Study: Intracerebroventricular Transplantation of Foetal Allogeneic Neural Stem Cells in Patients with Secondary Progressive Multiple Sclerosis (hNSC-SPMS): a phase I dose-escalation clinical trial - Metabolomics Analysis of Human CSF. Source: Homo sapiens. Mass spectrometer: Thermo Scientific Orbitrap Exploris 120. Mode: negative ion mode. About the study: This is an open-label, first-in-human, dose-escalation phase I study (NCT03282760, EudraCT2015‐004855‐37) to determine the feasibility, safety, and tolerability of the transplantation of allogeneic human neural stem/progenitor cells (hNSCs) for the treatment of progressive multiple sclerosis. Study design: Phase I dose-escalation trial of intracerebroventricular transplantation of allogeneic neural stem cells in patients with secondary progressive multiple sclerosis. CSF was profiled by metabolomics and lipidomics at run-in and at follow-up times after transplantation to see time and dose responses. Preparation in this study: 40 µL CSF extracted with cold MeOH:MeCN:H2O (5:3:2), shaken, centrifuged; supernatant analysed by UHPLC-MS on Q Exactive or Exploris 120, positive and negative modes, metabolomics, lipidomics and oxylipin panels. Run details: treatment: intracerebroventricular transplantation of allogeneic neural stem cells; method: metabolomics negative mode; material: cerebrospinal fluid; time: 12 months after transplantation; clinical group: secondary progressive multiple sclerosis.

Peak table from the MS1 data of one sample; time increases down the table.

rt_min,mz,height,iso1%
0.06,93.0207,7.4e4,-
0.10,93.0207,9.3e4,-
0.12,93.0207,7.9e4,-
0.18,93.0207,8.7e4,-
0.19,203.0231,1.3e5,-
0.27,115.0513,1.1e5,-
0.27,94.9806,1.4e5,-
0.27,93.0207,9.5e4,-
0.30,115.0401,1.0e5,-
0.30,115.0513,1.2e5,-
0.33,94.9806,1.3e5,-
0.38,94.9806,1.3e5,-
0.39,96.9601,2.0e5,-
0.40,121.0296,6.9e4,-
0.42,124.0404,6.6e4,-
0.44,126.9050,8.5e4,-
0.50,93.0207,1.0e5,-
0.53,160.9769,8.5e4,-
0.55,325.0654,1.8e5,17
0.55,68.0142,1.7e5,-
0.55,86.0248,1.3e5,-
0.55,115.0513,1.2e5,-
0.55,216.8538,8.0e4,-
0.55,403.0087,1.6e5,-
0.55,115.0401,1.1e5,-
0.55,627.2073,9.6e4,51
0.56,244.9395,5.4e5,-
0.56,200.9496,3.0e5,-
0.56,432.1261,1.8e5,23
0.56,156.9599,1.7e5,-
0.56,101.0244,7.9e5,6
0.56,358.5369,9.3e4,33
0.56,294.9933,9.1e4,-
0.56,329.9405,9.0e4,-
0.56,184.9548,8.9e5,-
0.56,87.0087,3.6e5,-
0.56,118.9421,1.2e5,-
0.56,210.0243,1.2e5,-
0.56,421.0559,1.2e5,-
0.56,291.9449,6.6e4,-
0.57,401.0508,6.5e5,-
0.57,196.8853,5.9e5,-
0.57,215.5593,3.6e5,25
0.57,213.0017,3.5e5,10
0.57,461.1461,1.4e5,-
0.57,115.0765,1.0e5,-
0.57,178.9632,8.0e4,-
0.57,197.8853,6.8e4,-
0.57,103.0037,9.0e4,-
0.57,178.9507,8.8e4,-
0.58,203.9474,4.9e5,9
0.58,310.9692,4.9e5,-
0.58,85.0295,4.5e5,-
0.58,302.0518,1.9e5,20
0.58,94.9808,1.7e5,-
0.58,355.5770,1.2e5,-
0.58,443.8719,1.2e5,-
0.58,334.9751,1.1e5,-
0.58,185.9550,1.0e5,-
0.58,220.9217,8.1e4,-
0.58,244.9979,6.9e4,-
0.58,551.0302,6.6e4,-
0.58,435.0451,8.1e5,-
0.58,290.9451,5.8e5,-
0.58,438.9664,4.0e5,-
0.58,247.9372,3.5e5,-
0.58,292.9450,2.6e5,-
0.58,326.9341,2.5e5,-
0.58,439.9637,2.2e5,-
0.58,293.9429,2.1e5,-
0.58,98.9643,1.8e5,-
0.58,440.9613,1.7e5,-
0.58,299.0934,1.7e5,-
0.58,405.0286,1.7e5,-
0.58,353.8990,1.7e5,-
0.58,254.9493,1.7e5,-
0.58,328.9426,1.6e5,-
0.58,274.9721,1.4e5,-
0.58,116.9492,1.2e5,-
0.58,240.8958,1.2e5,-
0.58,259.8394,1.1e5,-
0.58,366.8888,1.1e5,-
0.58,250.9324,1.0e5,-
0.58,294.9404,9.8e4,-
0.58,387.0351,8.8e4,-
0.58,292.8956,8.6e4,-
0.58,256.9395,8.6e4,-
0.58,391.0325,8.0e4,-
0.58,402.0542,7.8e4,-
0.58,368.8841,7.2e4,-
0.58,367.8864,7.1e4,-
0.58,312.9536,6.9e4,-
0.58,332.9512,6.8e4,-
0.58,330.9380,6.6e4,-
0.59,202.9496,8.0e5,-
0.59,344.9067,8.0e5,-
0.59,345.9046,4.0e5,-
0.59,406.9923,3.6e5,-
0.59,204.9451,3.5e5,-
0.59,273.0103,3.0e5,-
